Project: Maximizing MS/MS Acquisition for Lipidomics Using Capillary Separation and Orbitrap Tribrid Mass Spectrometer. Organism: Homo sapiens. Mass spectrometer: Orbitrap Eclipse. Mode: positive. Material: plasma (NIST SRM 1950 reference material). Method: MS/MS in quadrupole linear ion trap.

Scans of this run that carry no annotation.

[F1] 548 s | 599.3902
Dominant (60-100%): 599.3820
Major (25-60%): 184.1030, 216.0560, 298.2300
Minor (5-25%): 84.0720, 102.1240, 123.0611, 302.1870, 385.3300, 499.3040
Trace (0-5%): 128.1350, 159.0051, 166.1410, 202.0941, 242.0270, 284.1140, 285.1430, 298.8860, 416.1000, 459.3541, 467.3490

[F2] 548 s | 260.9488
Dominant (60-100%): 80.9191
Major (25-60%): 134.9450
Minor (5-25%): 82.9271, 120.0230, 142.9350, 144.9731, 176.9230, 201.0260, 203.0590, 219.0680, 243.0390
Trace (0-5%): 105.0410, 123.1210, 133.1590, 149.0151, 217.1400

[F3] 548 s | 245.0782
Dominant (60-100%): 84.0281, 145.0450
Major (25-60%): 64.8890, 80.8900, 83.0431, 99.0390, 102.0751, 202.0801, 204.0600, 221.9540, 227.0960
Minor (5-25%): 55.9360, 56.9050, 84.9510, 87.0210, 93.1201, 97.0950, 104.1021, 105.0410, 107.0671, 112.9491, 119.0760, 123.0110, 125.0691, 125.9090, 144.0850, 160.8480, 163.0340, 165.0570, 170.1050, 171.0940, 176.9280, 185.0140, 187.0560, 189.0150, 217.0870

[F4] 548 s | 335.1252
Dominant (60-100%): 80.9180, 122.0510, 209.9880
Major (25-60%): 84.9900, 99.0020, 101.0050, 102.1111, 115.0000, 121.1380, 123.0890, 135.0251, 159.9430, 161.9931, 163.9900, 182.1561, 194.8960, 199.9310, 202.1591, 301.1861, 318.2730
Minor (5-25%): 68.9740, 82.9810, 90.9660, 109.1380, 125.0720, 133.0590, 143.1000, 145.0170, 149.9121, 155.1350, 156.0141, 168.9350, 203.2501, 265.0171, 267.8950, 319.2101

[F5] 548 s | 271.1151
Dominant (60-100%): 104.9410, 135.0551
Major (25-60%): 80.9430
Minor (5-25%): 54.9180, 57.0640, 57.9621, 68.9520, 82.9740, 85.0190, 87.9760, 90.9381, 96.9800, 102.0720, 109.0220, 117.0100, 123.1190, 130.0960, 133.0671, 142.0620, 144.9801, 159.0670, 165.0520, 171.0641, 196.9990, 202.1790, 203.0720, 213.0560, 220.9440, 242.9580, 253.1250
Trace (0-5%): 95.0441, 139.1130, 143.0110, 211.1051, 215.1240, 228.8900

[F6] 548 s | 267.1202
Dominant (60-100%): 80.9031
Major (25-60%): 82.9211, 225.0830, 249.1700
Minor (5-25%): 56.9460, 69.0401, 70.9520, 84.9770, 88.9290, 91.0390, 94.9980, 97.0010, 99.0580, 100.9950, 109.1400, 123.0920, 125.0071, 133.0220, 135.0740, 137.0160, 140.8600, 144.9930, 149.0211, 161.0161, 163.0380, 165.0701, 179.0441, 189.0910, 191.1050, 193.1340, 199.0270, 209.0591, 211.0550, 221.0571, 222.8120, 224.0470

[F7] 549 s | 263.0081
Dominant (60-100%): 82.9041, 221.0050
Major (25-60%): 80.9000, 134.9691, 202.9921
Minor (5-25%): 64.9500, 68.9851, 95.0430, 104.9731, 123.1060, 133.0860, 142.8550, 145.0500, 146.9540, 162.9420, 164.0421, 165.0071, 175.0670, 189.1430, 190.9961, 205.0360, 245.1000
Trace (0-5%): 56.9841, 71.0361, 91.0140, 102.0370, 106.9891, 120.9190, 125.0571, 136.9170, 149.0680, 160.8531, 166.0900, 206.1780, 223.0661, 227.0490

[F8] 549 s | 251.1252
Dominant (60-100%): 58.9971
Minor (5-25%): 56.9610, 95.0510, 99.0380, 120.0161, 123.1460, 135.0450, 149.0280, 191.0460, 233.1121
Trace (0-5%): 83.0411, 97.0150, 105.0651, 109.1220, 117.0431, 121.1030, 133.0871, 152.8990, 163.0230, 174.9441, 192.9441, 205.0900, 209.0831

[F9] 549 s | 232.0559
Dominant (60-100%): 204.0220
Major (25-60%): 54.9141, 84.9900, 86.0420, 91.0170, 130.0450, 150.0200, 206.0021
Minor (5-25%): 68.9500, 80.9690, 90.1080, 95.0790, 97.0161, 98.9920, 100.1311, 101.0440, 109.0970, 110.9850, 119.9360, 121.0001, 133.1370, 147.9901, 151.9210, 157.9740, 160.0561, 164.0240, 166.0571, 172.1860, 174.1310, 176.0490, 178.0660, 179.0330, 193.8220, 194.1320, 214.1960, 230.0240

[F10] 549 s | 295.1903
Dominant (60-100%): 90.9850, 224.9901
Minor (5-25%): 56.9961, 73.0021, 81.0061, 102.0991, 123.1310, 143.0761, 158.9270, 202.0910, 216.1510, 227.0141
Trace (0-5%): 145.0980

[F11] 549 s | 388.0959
Dominant (60-100%): 111.0320, 123.1570, 129.0390, 144.0961, 147.0520, 164.0310, 268.1030, 355.0930
Major (25-60%): 56.9800, 81.0000, 88.9670, 90.9770, 101.0311, 102.0770, 133.0520, 186.9991, 226.0240, 227.1910, 228.1620, 228.9600, 284.9970, 286.1450, 342.0240, 370.2261
Minor (5-25%): 72.9820, 142.9651, 144.9590, 176.0210, 177.0521, 224.1720, 224.9490, 230.9641, 240.9770, 246.9411, 298.9970, 329.8920

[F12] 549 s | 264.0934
Dominant (60-100%): 222.0910
Major (25-60%): 204.0130
Minor (5-25%): 57.9811, 102.0751, 123.1180, 205.9810, 221.0980
Trace (0-5%): 81.0700, 144.1351, 164.1000, 220.1661

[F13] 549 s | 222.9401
Dominant (60-100%): 148.9740
Minor (5-25%): 73.0591, 75.0591, 90.9390, 93.0230, 96.9810, 163.0320, 177.0940, 205.0271, 209.0140
Trace (0-5%): 44.9391, 54.9931, 56.9530, 80.9540, 104.9570, 121.1240, 123.1150, 135.0540, 145.1010, 181.0050

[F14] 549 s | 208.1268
Dominant (60-100%): 148.0721, 166.1131
Major (25-60%): 66.9781
Minor (5-25%): 146.1500, 165.1121, 166.9771
Trace (0-5%): 57.0020, 59.0330, 69.9820, 81.0150, 92.9821, 110.1361, 124.0390, 149.8701, 163.9130, 189.9760

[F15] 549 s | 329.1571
Dominant (60-100%): 98.9570, 203.1010, 329.1541
Major (25-60%): 80.9700, 123.1251, 135.0160, 270.9650
Minor (5-25%): 82.8670, 90.9050, 95.0161, 102.1121, 105.0511, 137.0570, 143.0400, 144.9590, 162.8060, 175.0060, 181.0200, 182.9771, 188.9400, 197.0760, 202.0661, 216.1421, 221.1141, 222.1200, 226.1041, 229.1450, 231.0790, 240.0790, 242.8970, 250.8881, 255.1360, 260.7650, 269.0851, 300.8800, 311.0941

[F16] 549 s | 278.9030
Dominant (60-100%): 149.0051
Minor (5-25%): 57.0320, 80.9481, 83.0510, 221.0170
Trace (0-5%): 90.8790, 142.8681

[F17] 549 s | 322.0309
Dominant (60-100%): 102.0461, 123.0701, 164.0141
Major (25-60%): 80.9880, 84.1060, 99.1080, 143.0740, 202.0910, 202.9930, 260.0650
Minor (5-25%): 61.9700, 72.9430, 86.0391, 88.0061, 90.9320, 95.0090, 142.0121, 145.0010, 154.8541, 159.0831, 184.0840, 185.9371, 190.1250, 193.1071, 198.8351, 204.0370, 205.7640, 210.2201, 215.9750, 225.8170, 246.0300, 250.3021, 261.8680, 263.7970, 302.1780, 304.2641

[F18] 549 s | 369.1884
Dominant (60-100%): 149.0040, 167.0591, 299.0090
Major (25-60%): 327.0520
Minor (5-25%): 73.0611, 91.0740, 96.9330, 225.0100, 232.9010, 281.0610
Trace (0-5%): 101.0721, 105.0590, 123.0870, 175.0820, 230.9471, 283.2210, 301.0690

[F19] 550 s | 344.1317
Dominant (60-100%): 203.0690
Major (25-60%): 144.0790
Minor (5-25%): 80.9170, 86.0510, 89.0151, 91.0690, 102.0971, 123.0610, 133.0670, 143.0800, 162.0281, 164.0310, 216.0210, 244.0910, 327.1521
Trace (0-5%): 56.9170, 82.9631, 87.0750, 109.0260, 123.9831, 149.9580, 159.1641, 163.0170, 176.0731, 191.9390, 219.9220, 285.8710, 326.7410

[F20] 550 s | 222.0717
Dominant (60-100%): 220.0871
Major (25-60%): 88.0870, 94.9921, 96.0700, 142.0380, 202.0141
Minor (5-25%): 80.8920, 82.8750, 136.1311, 136.8721, 140.9420, 153.9130, 160.0640, 162.0340, 176.9100
Trace (0-5%): 68.9640, 77.9201, 91.0460, 91.9181, 108.0290, 118.9370, 131.9620, 133.9771, 135.0140, 139.0440, 148.9251, 150.0671, 178.1351, 204.1970, 205.1730

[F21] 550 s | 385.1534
Dominant (60-100%): 80.9090, 123.1160, 134.9270, 143.0140, 226.9940
Major (25-60%): 91.0450, 149.0460, 221.0311, 223.0860, 224.9241, 239.0800, 241.1090, 246.0661, 251.0390, 254.9190, 255.2481, 270.9560, 297.0800, 301.0520, 328.9960
Minor (5-25%): 73.0050, 144.9440, 167.0550, 169.0670, 183.0080, 191.0070, 193.1000, 226.0100, 228.9220, 240.1051, 283.0201, 298.9520, 306.8920, 319.0010, 326.8850, 369.0870

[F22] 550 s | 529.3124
Dominant (60-100%): 529.3130
Minor (5-25%): 102.0500, 123.0430, 389.0641, 429.1801, 469.2240, 511.3681
Trace (0-5%): 81.0210, 82.9851, 94.9221, 124.0700, 128.1730, 133.0000, 134.9570, 145.9980, 181.0730, 184.1220, 193.0830, 201.9890, 223.0201, 228.1100, 246.1350, 284.9731, 285.2760, 309.0441, 322.9791, 360.1280, 382.4650, 385.1640, 399.2700, 407.3090, 455.2810, 461.7841, 471.2040, 485.2160, 493.2860

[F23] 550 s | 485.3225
Dominant (60-100%): 102.0451, 184.1450
Major (25-60%): 385.2801
Minor (5-25%): 123.0460, 202.0890, 302.1880
Trace (0-5%): 83.9820, 128.1421, 285.1451, 345.3160

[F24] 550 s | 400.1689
Dominant (60-100%): 221.1060, 400.1731
Major (25-60%): 352.1010
Minor (5-25%): 71.0191, 80.9530, 84.0901, 85.0170, 87.9840, 101.1381, 102.1241, 123.1230, 129.0591, 143.1050, 158.0610, 162.0481, 164.1680, 184.1650, 199.2460, 202.1310, 203.1560, 215.0421, 226.0970, 241.0650, 246.0470, 258.0360, 258.8701, 259.2930, 269.0090, 276.8990, 285.3101, 300.0410, 340.0870
Trace (0-5%): 110.9740, 213.9630, 217.9880, 319.9901

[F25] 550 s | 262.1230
Dominant (60-100%): 202.0100, 204.0380
Major (25-60%): 80.9660, 98.9730, 123.0840, 164.1030, 176.0040, 219.9940, 244.1220
Minor (5-25%): 56.9641, 58.0210, 83.0871, 84.0260, 85.1020, 87.9391, 100.0491, 101.0131, 102.0130, 126.9220, 133.8620, 135.0290, 135.8491, 139.1240, 143.1230, 146.0821, 148.0811, 160.0370, 185.8710, 193.9051, 214.2341, 216.1660, 218.0200, 222.0440, 227.1140, 229.0670, 233.9980

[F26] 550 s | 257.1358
Dominant (60-100%): 80.9441
Major (25-60%): 82.9591, 102.0441
Minor (5-25%): 57.0150, 67.0050, 71.0500, 85.0670, 94.9781, 99.0620, 123.0801, 135.0731, 140.9210, 143.0560, 145.0250, 163.0981, 173.0691, 196.9920, 198.9991, 201.0860, 202.0690
Trace (0-5%): 61.9030, 69.0950, 84.0360, 89.1051, 109.0510, 111.0520, 121.0440, 136.9371, 142.1030, 147.0400, 159.0410, 184.1240, 187.0090, 214.9911, 234.0541, 239.0540

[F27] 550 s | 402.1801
Dominant (60-100%): 225.0720, 226.0300, 240.0381, 296.1520
Major (25-60%): 80.8970, 91.0670, 99.0760, 100.0490, 123.1130, 149.0421, 171.1710, 197.0860, 221.0640, 221.9971, 239.1380, 287.0730, 295.1050, 300.0740
Minor (5-25%): 72.9750, 82.9880, 137.0150, 150.0630, 167.0550, 167.9680, 185.0680, 202.9771, 222.9180, 227.0270, 227.9190, 255.1380, 267.0960, 271.0851, 299.0890, 314.1080, 329.1851, 385.0330

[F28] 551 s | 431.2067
Dominant (60-100%): 216.1220, 217.1180
Major (25-60%): 91.0350, 99.0151, 119.0770, 134.9530, 158.8761, 226.9140
Minor (5-25%): 80.9850, 107.0960, 115.0790, 117.0030, 124.1370, 133.0390, 175.9910, 209.1000, 243.0270, 360.9781
Trace (0-5%): 73.0701, 177.0700, 191.0230, 208.7640, 211.1440, 216.7600, 242.0870, 248.9240, 254.8970, 299.2201, 373.2090

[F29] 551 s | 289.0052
Dominant (60-100%): 91.0250
Major (25-60%): 148.0620, 166.0300
Minor (5-25%): 64.9730, 74.1041, 80.9220, 87.9270, 99.0891, 104.9690, 123.0530, 169.0000, 186.9090, 220.8730, 229.0460, 230.9590, 271.1660
Trace (0-5%): 82.9390, 85.0421, 121.1030, 144.9600, 158.9401, 162.8920, 170.8200, 176.9360, 188.8481, 202.0141, 202.9021, 243.0960

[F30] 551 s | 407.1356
Dominant (60-100%): 134.9970
Major (25-60%): 80.9770, 82.9410, 90.9890, 102.0650, 123.1060, 203.0760, 227.0170, 268.9950, 270.8060, 288.8961, 349.0020
Minor (5-25%): 99.0100, 104.9560, 143.0060, 144.9440, 158.8471, 174.9251, 184.1661, 210.9290, 220.9110, 230.9200, 233.1300, 240.8731, 271.2390, 285.1761, 287.0431, 290.7941, 293.0510, 301.0930, 331.0291, 335.2501, 339.1570, 357.0460, 360.9771, 371.1060

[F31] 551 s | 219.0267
Dominant (60-100%): 95.0581
Major (25-60%): 82.9481, 140.9440
Minor (5-25%): 76.9950, 90.9980, 105.0220
Trace (0-5%): 133.0350, 159.0390, 161.1391, 177.0110, 201.1770, 203.1171

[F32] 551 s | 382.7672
Dominant (60-100%): 203.0600
Major (25-60%): 80.9550
Minor (5-25%): 82.9790, 123.1081, 134.9950, 188.9501, 196.7740, 198.8050, 206.8830, 208.8710, 216.1830, 217.0790, 242.0030, 246.8920, 256.9380, 264.9550, 266.8070, 269.0320, 286.9510, 304.9790, 322.7860, 324.7391, 325.0660, 342.8130, 365.0280
Trace (0-5%): 90.9030, 96.8620, 126.0770, 197.0790, 244.7650, 255.0250, 314.8840, 332.8180, 343.1620, 344.8230, 345.2040

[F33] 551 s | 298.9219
Dominant (60-100%): 281.0530
Minor (5-25%): 80.9800, 83.0090, 91.0230, 104.9650, 117.0290, 135.0040, 162.9900, 165.0210, 241.0200
Trace (0-5%): 56.9631, 68.9440, 107.0620, 123.0670, 163.9560, 172.9300, 213.0160, 230.8450, 283.0060

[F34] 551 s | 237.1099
Dominant (60-100%): 91.0850
Major (25-60%): 56.8950, 58.9861, 80.8760, 95.0361, 105.1190, 107.0021, 109.0120, 121.1570, 123.0180, 135.1040, 136.9810, 149.0880, 159.0580, 161.1720, 173.0370, 177.0930, 179.1160, 181.0420, 191.1430, 219.1580, 219.9930
Minor (5-25%): 66.9120, 69.0290, 82.9840, 85.1081, 97.0481, 119.1121, 125.1131, 133.0710, 141.1220, 146.0190, 163.0680, 163.9850, 165.0210, 201.0580

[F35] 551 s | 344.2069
Dominant (60-100%): 203.0430
Major (25-60%): 144.0630
Minor (5-25%): 80.9890, 86.0850, 89.0360, 91.0171, 102.0580, 133.0940, 142.9480, 145.0190, 159.0360, 163.9530, 202.0320, 216.1110, 219.8851, 225.9780, 284.0290, 327.1340
Trace (0-5%): 84.0050, 95.0860, 99.1101, 105.0070, 149.9410, 160.0661, 160.9601, 162.9570, 181.9540, 218.1250, 220.9620, 246.0771, 262.9621, 285.9951, 302.0560, 304.1350, 309.3220

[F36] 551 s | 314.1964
Dominant (60-100%): 91.0561, 92.0220, 225.0690
Major (25-60%): 54.9021, 81.0630, 149.0120, 149.9780
Minor (5-25%): 56.9610, 83.0800, 84.9801, 99.0210, 100.0810, 123.1311, 202.0520, 216.0590, 226.0461
Trace (0-5%): 69.0700, 86.0990, 97.0530, 153.0771, 214.1450, 255.1040

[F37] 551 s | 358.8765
Dominant (60-100%): 98.9980, 300.9131
Major (25-60%): 80.9550, 100.0010, 104.9601, 184.9200, 222.8521, 242.8580
Minor (5-25%): 54.9131, 82.9991, 91.0090, 96.9451, 102.0560, 123.0430, 134.9971, 145.0600, 170.8001, 188.9340, 202.0090, 215.9471, 230.8411, 232.7360, 233.0400, 240.8800, 241.1960, 259.1850, 270.0490, 271.1300, 282.8660, 290.8680, 291.2090, 299.0360, 305.0081, 313.0060, 340.7440, 341.1680

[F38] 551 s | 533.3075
Dominant (60-100%): 102.0820, 221.0630, 239.0580
Major (25-60%): 123.1151, 149.0540, 225.0450, 299.0280
Minor (5-25%): 73.0321, 80.9650, 90.9610, 137.0161, 158.9300, 166.9660, 181.0260, 184.2270, 194.9211, 198.1671, 202.1210, 210.8631, 216.0580, 216.9151, 227.1360, 255.0491, 270.9120, 280.9850, 284.9070, 295.1000, 311.0461, 329.0350, 355.2180, 357.1381, 433.1201, 473.0950, 475.1140, 486.1310, 515.3141

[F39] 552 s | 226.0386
Dominant (60-100%): 54.9260, 105.0411
Major (25-60%): 81.0281
Minor (5-25%): 79.0020, 99.0550, 116.9970, 146.9530
Trace (0-5%): 56.8961, 69.0440, 95.0640, 109.0640, 123.0980, 164.9651, 169.0280, 207.0481

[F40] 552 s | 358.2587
Dominant (60-100%): 99.0701
Minor (5-25%): 54.9000, 144.0810, 258.2170, 269.0940
Trace (0-5%): 102.1230, 123.1240, 225.0811
